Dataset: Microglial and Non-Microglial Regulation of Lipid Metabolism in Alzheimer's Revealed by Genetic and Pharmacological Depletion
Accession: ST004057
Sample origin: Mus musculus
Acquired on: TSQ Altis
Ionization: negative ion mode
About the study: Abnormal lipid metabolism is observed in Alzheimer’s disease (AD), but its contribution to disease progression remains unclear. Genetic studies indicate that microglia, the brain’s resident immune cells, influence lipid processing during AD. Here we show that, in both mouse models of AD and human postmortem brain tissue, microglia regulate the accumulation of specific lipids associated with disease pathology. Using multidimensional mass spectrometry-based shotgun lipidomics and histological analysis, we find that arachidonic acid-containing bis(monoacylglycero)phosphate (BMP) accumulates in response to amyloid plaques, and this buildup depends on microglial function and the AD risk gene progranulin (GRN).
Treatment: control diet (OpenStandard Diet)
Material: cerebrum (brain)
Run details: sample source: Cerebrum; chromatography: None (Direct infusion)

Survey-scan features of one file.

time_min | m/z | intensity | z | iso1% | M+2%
0.35 | 975.4 | 2.5e4 | - | - | -
0.36 | 878.5 | 5.0e4 | 1 | 77 | -
0.36 | 648.6 | 4.1e4 | - | - | -
0.36 | 973.7 | 4.1e4 | - | - | -
0.36 | 731.5 | 3.6e4 | - | - | -
0.36 | 634.7 | 3.3e4 | - | - | -
0.36 | 851.9 | 3.1e4 | - | - | -
0.36 | 988.6 | 2.6e4 | - | - | -
0.36 | 932.9 | 2.4e4 | - | - | -
0.36 | 949.3 | 2.1e4 | - | - | -
0.36 | 936.3 | 2.1e4 | - | - | -
0.36 | 957.8 | 2.0e4 | - | - | -
0.36 | 925.0 | 1.6e4 | - | - | -
0.37 | 681.8 | 4.2e4 | - | - | -
0.37 | 771.7 | 4.1e4 | - | - | -
0.37 | 934.8 | 3.5e4 | - | - | -
0.37 | 973.4 | 3.1e4 | - | - | -
0.39 | 736.3 | 4.3e4 | - | - | -
0.39 | 654.6 | 3.4e4 | - | - | -
0.39 | 856.2 | 3.2e4 | - | - | -
0.39 | 977.1 | 3.1e4 | - | - | -
0.39 | 942.7 | 3.1e4 | - | - | -
0.39 | 944.0 | 3.0e4 | - | - | -
0.39 | 628.4 | 2.8e4 | - | - | -
0.39 | 919.8 | 2.3e4 | - | - | -
0.39 | 664.8 | 2.2e4 | - | - | -
0.39 | 962.1 | 2.0e4 | - | - | -
0.40 | 753.3 | 5.3e4 | - | - | -
0.40 | 877.5 | 4.8e4 | - | - | -
0.40 | 875.0 | 3.6e4 | - | - | -
0.40 | 931.9 | 3.2e4 | - | - | -
0.40 | 990.4 | 2.8e4 | - | - | -
0.41 | 659.4 | 5.7e4 | - | - | -
0.41 | 623.3 | 4.3e4 | - | - | -
0.41 | 873.6 | 3.7e4 | - | - | -
0.41 | 978.0 | 3.3e4 | - | - | -
0.41 | 957.5 | 3.2e4 | - | - | -
0.41 | 939.8 | 3.0e4 | - | - | -
0.41 | 872.4 | 2.5e4 | - | - | -
0.43 | 760.5 | 6.2e4 | - | - | -
0.43 | 813.6 | 5.8e4 | - | - | -
0.43 | 951.4 | 3.9e4 | - | - | -
0.43 | 602.5 | 3.5e4 | - | - | -
0.43 | 970.1 | 2.9e4 | - | - | -
0.43 | 657.7 | 2.7e4 | - | - | -
0.43 | 964.4 | 2.4e4 | - | - | -
0.44 | 761.1 | 5.5e4 | - | - | -
0.44 | 851.6 | 3.6e4 | - | - | -
0.44 | 818.0 | 2.9e4 | - | - | -
0.44 | 903.4 | 2.9e4 | - | - | -
0.44 | 953.8 | 2.8e4 | - | - | -
0.44 | 706.8 | 2.6e4 | - | - | -
0.44 | 967.2 | 2.6e4 | 1 | 87 | -
0.44 | 912.0 | 2.4e4 | - | - | -
0.44 | 627.7 | 2.3e4 | - | - | -
0.45 | 646.9 | 6.2e4 | 1 | 56 | -
0.45 | 843.7 | 5.6e4 | - | - | -
0.45 | 897.4 | 4.1e4 | - | - | -
0.45 | 938.9 | 3.6e4 | - | - | -
0.45 | 634.4 | 3.2e4 | - | - | -
0.45 | 607.7 | 2.7e4 | - | - | -
0.45 | 945.6 | 2.4e4 | - | - | -
0.45 | 869.1 | 2.2e4 | - | - | -
0.47 | 818.6 | 5.7e4 | - | - | -
0.47 | 713.2 | 5.1e4 | 1 | 54 | -
0.47 | 992.9 | 2.6e4 | - | - | -
0.47 | 969.1 | 2.5e4 | - | - | -
0.47 | 929.8 | 2.2e4 | - | - | -
0.47 | 989.0 | 2.0e4 | - | - | -
0.48 | 799.4 | 7.0e4 | - | - | -
0.48 | 908.5 | 5.6e4 | - | - | -
0.48 | 922.6 | 5.3e4 | - | - | -
0.48 | 691.6 | 5.2e4 | - | - | -
0.48 | 697.5 | 3.8e4 | - | - | -
0.48 | 632.7 | 3.3e4 | - | - | -
0.48 | 948.4 | 2.6e4 | 1 | 71 | -
0.49 | 819.5 | 4.9e4 | - | - | -
0.49 | 875.7 | 4.3e4 | - | - | -
0.49 | 971.7 | 3.7e4 | - | - | -
0.49 | 938.1 | 3.2e4 | - | - | -
0.49 | 953.3 | 3.1e4 | - | - | -
0.49 | 871.8 | 3.1e4 | - | - | -
0.51 | 666.5 | 5.7e4 | - | - | -
0.51 | 704.5 | 4.9e4 | - | - | -
0.51 | 899.5 | 4.2e4 | - | - | -
0.51 | 856.6 | 4.1e4 | - | - | -
0.51 | 914.4 | 4.1e4 | - | - | -
0.51 | 853.2 | 3.4e4 | - | - | -
0.51 | 979.0 | 1.9e4 | - | - | -
0.51 | 934.2 | 1.6e4 | - | - | -
0.52 | 882.7 | 5.4e4 | - | - | -
0.52 | 846.3 | 4.0e4 | - | - | -
0.52 | 879.4 | 3.8e4 | - | - | -
0.52 | 931.1 | 3.6e4 | 1 | 82 | -
0.52 | 699.1 | 3.4e4 | - | - | -
0.52 | 630.4 | 3.3e4 | - | - | -
0.52 | 986.5 | 3.2e4 | - | - | -
0.52 | 910.8 | 3.2e4 | - | - | -
0.54 | 720.6 | 7.8e4 | - | - | -
0.54 | 823.6 | 5.6e4 | - | - | -
0.54 | 718.2 | 4.4e4 | - | - | -
0.54 | 658.4 | 3.7e4 | - | - | -
0.54 | 994.6 | 2.8e4 | - | - | -
0.54 | 902.9 | 2.6e4 | - | - | -
0.54 | 924.3 | 2.4e4 | - | - | -
0.54 | 923.0 | 2.4e4 | - | - | -
0.54 | 939.5 | 1.9e4 | - | - | -
0.54 | 670.0 | 1.6e4 | - | - | -
0.55 | 735.5 | 5.6e4 | - | - | -
0.55 | 968.6 | 3.7e4 | - | - | -
0.55 | 998.9 | 3.5e4 | - | - | -
0.55 | 913.5 | 3.3e4 | - | - | -
0.55 | 943.5 | 3.1e4 | 1 | 76 | -
0.55 | 986.8 | 2.9e4 | - | - | -
0.55 | 962.6 | 2.5e4 | - | - | -
0.56 | 906.4 | 5.1e4 | - | - | -
0.56 | 676.5 | 4.9e4 | - | - | -
0.56 | 667.5 | 4.7e4 | - | - | -
0.56 | 609.4 | 4.1e4 | - | - | -
0.56 | 961.1 | 2.7e4 | - | - | -
0.58 | 893.3 | 6.5e4 | - | - | -
0.58 | 708.4 | 4.2e4 | - | - | -
0.58 | 915.3 | 3.8e4 | - | - | -
0.58 | 926.5 | 3.4e4 | 1 | 68 | -
0.58 | 713.9 | 3.0e4 | - | - | -
0.58 | 963.4 | 2.9e4 | - | - | -
0.58 | 965.9 | 2.8e4 | - | - | -
0.58 | 949.5 | 2.8e4 | - | - | -
0.58 | 995.7 | 2.5e4 | - | - | -
0.58 | 860.0 | 2.4e4 | - | - | -
0.59 | 979.6 | 4.6e4 | - | - | -
0.59 | 644.4 | 4.5e4 | - | - | -
0.59 | 917.6 | 4.0e4 | - | - | -
0.59 | 950.9 | 3.9e4 | - | - | -
0.59 | 855.6 | 3.5e4 | - | - | -
0.59 | 964.2 | 3.0e4 | - | - | -
0.59 | 921.0 | 3.0e4 | - | - | -
0.59 | 994.3 | 2.7e4 | - | - | -
0.59 | 926.1 | 2.5e4 | 1 | 90 | -
0.59 | 990.8 | 2.4e4 | - | - | -
0.60 | 991.2 | 4.4e4 | - | - | -
0.60 | 976.6 | 4.1e4 | - | - | -
0.62 | 740.8 | 5.8e4 | - | - | -
0.62 | 966.4 | 3.5e4 | - | - | -
0.62 | 975.3 | 3.4e4 | - | - | -
0.62 | 983.7 | 3.3e4 | 1 | 96 | -
0.62 | 924.6 | 2.7e4 | - | - | -
0.63 | 683.5 | 5.1e4 | - | - | -
0.63 | 712.8 | 4.0e4 | - | - | -
0.63 | 924.9 | 3.4e4 | - | - | -
0.63 | 972.8 | 3.1e4 | 1 | 84 | -
0.63 | 933.8 | 3.0e4 | - | - | -
0.63 | 671.0 | 2.5e4 | - | - | -
0.63 | 606.9 | 2.3e4 | - | - | -
0.64 | 956.7 | 3.9e4 | - | - | -
0.64 | 902.1 | 3.9e4 | - | - | -
0.64 | 935.6 | 3.6e4 | 1 | 90 | -
0.64 | 940.7 | 2.9e4 | - | - | -
0.64 | 941.3 | 2.4e4 | - | - | -
0.64 | 939.3 | 2.3e4 | - | - | -
0.66 | 649.5 | 5.1e4 | - | - | -
0.66 | 829.6 | 4.6e4 | - | - | -
0.66 | 903.8 | 3.4e4 | - | - | -
0.66 | 932.5 | 2.7e4 | - | - | -
0.66 | 628.1 | 2.6e4 | - | - | -
0.66 | 962.2 | 2.1e4 | - | - | -
0.67 | 803.7 | 6.1e4 | - | - | -
0.67 | 640.5 | 4.7e4 | - | - | -
0.67 | 989.5 | 4.1e4 | - | - | -
0.67 | 829.3 | 3.7e4 | - | - | -
0.67 | 986.8 | 3.6e4 | - | - | -
0.67 | 993.7 | 3.3e4 | - | - | -
0.67 | 897.7 | 2.9e4 | - | - | -
0.67 | 855.2 | 2.6e4 | - | - | -
0.67 | 997.9 | 2.5e4 | - | - | -
0.67 | 996.3 | 2.5e4 | - | - | -
0.67 | 972.2 | 1.9e4 | - | - | -
0.68 | 649.3 | 4.6e4 | - | - | -
0.68 | 907.7 | 4.3e4 | - | - | -
0.68 | 963.1 | 3.5e4 | - | - | -
0.68 | 878.3 | 2.8e4 | - | - | -
0.68 | 993.4 | 2.0e4 | - | - | -
0.70 | 694.6 | 6.5e4 | - | - | -
0.70 | 922.7 | 4.3e4 | - | - | -
0.70 | 998.6 | 4.0e4 | - | - | -
0.70 | 984.0 | 3.9e4 | - | - | -
0.70 | 823.2 | 3.7e4 | - | - | -
0.70 | 973.4 | 3.4e4 | - | - | -
0.70 | 988.6 | 3.2e4 | - | - | -
0.70 | 954.8 | 3.1e4 | - | - | -
0.70 | 932.6 | 3.0e4 | - | - | -
0.71 | 872.7 | 3.9e4 | - | - | -
0.71 | 666.6 | 3.9e4 | - | - | -
0.71 | 921.1 | 3.5e4 | - | - | -
0.71 | 871.8 | 3.2e4 | - | - | -
0.71 | 975.7 | 3.2e4 | - | - | -
0.71 | 949.8 | 3.1e4 | - | - | -
0.71 | 978.5 | 2.5e4 | - | - | -
0.71 | 636.0 | 2.4e4 | - | - | -
0.72 | 924.0 | 3.7e4 | - | - | -
0.72 | 697.7 | 3.6e4 | - | - | -
0.72 | 961.6 | 3.2e4 | - | - | -
0.72 | 608.0 | 3.2e4 | - | - | -
0.74 | 615.4 | 5.0e4 | 1 | 47 | -
0.74 | 657.4 | 4.3e4 | - | - | -
0.74 | 990.4 | 3.5e4 | - | - | -
0.74 | 985.0 | 3.4e4 | - | - | -
0.74 | 642.0 | 2.6e4 | - | - | -
0.74 | 995.0 | 1.8e4 | - | - | -
0.75 | 815.2 | 4.6e4 | - | - | -
0.75 | 894.2 | 4.3e4 | - | - | -
0.75 | 966.8 | 3.6e4 | - | - | -
0.75 | 936.3 | 3.2e4 | - | - | -
0.75 | 920.0 | 2.4e4 | - | - | -
0.76 | 859.6 | 5.4e4 | - | - | -
0.76 | 603.3 | 4.3e4 | - | - | -
0.76 | 938.4 | 3.5e4 | - | - | -
0.76 | 697.0 | 3.2e4 | - | - | -
0.76 | 901.0 | 2.4e4 | - | - | -
0.78 | 929.5 | 4.0e4 | - | - | -
0.78 | 934.7 | 3.7e4 | - | - | -
0.78 | 982.9 | 3.3e4 | - | - | -
0.78 | 978.9 | 2.7e4 | - | - | -
0.78 | 665.9 | 2.5e4 | - | - | -
0.79 | 667.4 | 4.2e4 | - | - | -
0.79 | 952.4 | 2.9e4 | - | - | -
0.80 | 907.8 | 6.1e4 | - | - | -
0.80 | 955.3 | 3.4e4 | - | - | -
0.80 | 991.4 | 2.8e4 | - | - | -
0.82 | 621.5 | 5.7e4 | - | - | -
0.82 | 641.0 | 4.7e4 | - | - | -
0.82 | 912.7 | 4.1e4 | - | - | -
0.82 | 999.4 | 2.9e4 | - | - | -
0.82 | 891.1 | 2.7e4 | - | - | -
0.83 | 721.0 | 4.7e4 | - | - | -
0.83 | 907.1 | 2.9e4 | - | - | -
0.83 | 942.2 | 2.9e4 | - | - | -
0.84 | 967.5 | 3.9e4 | - | - | -
0.84 | 971.5 | 2.6e4 | - | - | -
0.84 | 983.3 | 2.3e4 | - | - | -
0.86 | 704.4 | 4.6e4 | - | - | -
0.87 | 620.5 | 5.8e4 | - | - | -
0.87 | 995.8 | 4.9e4 | - | - | -
0.87 | 709.3 | 4.8e4 | 1 | 50 | -
0.87 | 961.2 | 3.6e4 | - | - | -
0.87 | 895.5 | 3.2e4 | - | - | -
0.87 | 902.1 | 3.0e4 | - | - | -
0.87 | 948.1 | 3.0e4 | - | - | -
0.87 | 954.3 | 2.5e4 | - | - | -
0.88 | 614.3 | 5.2e4 | - | - | -
0.88 | 602.4 | 4.4e4 | - | - | -
0.88 | 677.0 | 3.9e4 | - | - | -
0.88 | 957.2 | 3.4e4 | - | - | -
0.88 | 963.6 | 3.2e4 | - | - | -
0.88 | 698.9 | 2.5e4 | - | - | -
0.90 | 829.5 | 3.3e4 | - | - | -
0.91 | 743.4 | 5.3e4 | - | - | -
0.91 | 904.2 | 2.4e4 | - | - | -
0.92 | 967.1 | 2.9e4 | - | - | -
0.92 | 912.4 | 2.8e4 | - | - | -
0.94 | 941.7 | 4.0e4 | - | - | -
0.95 | 957.1 | 4.3e4 | - | - | -
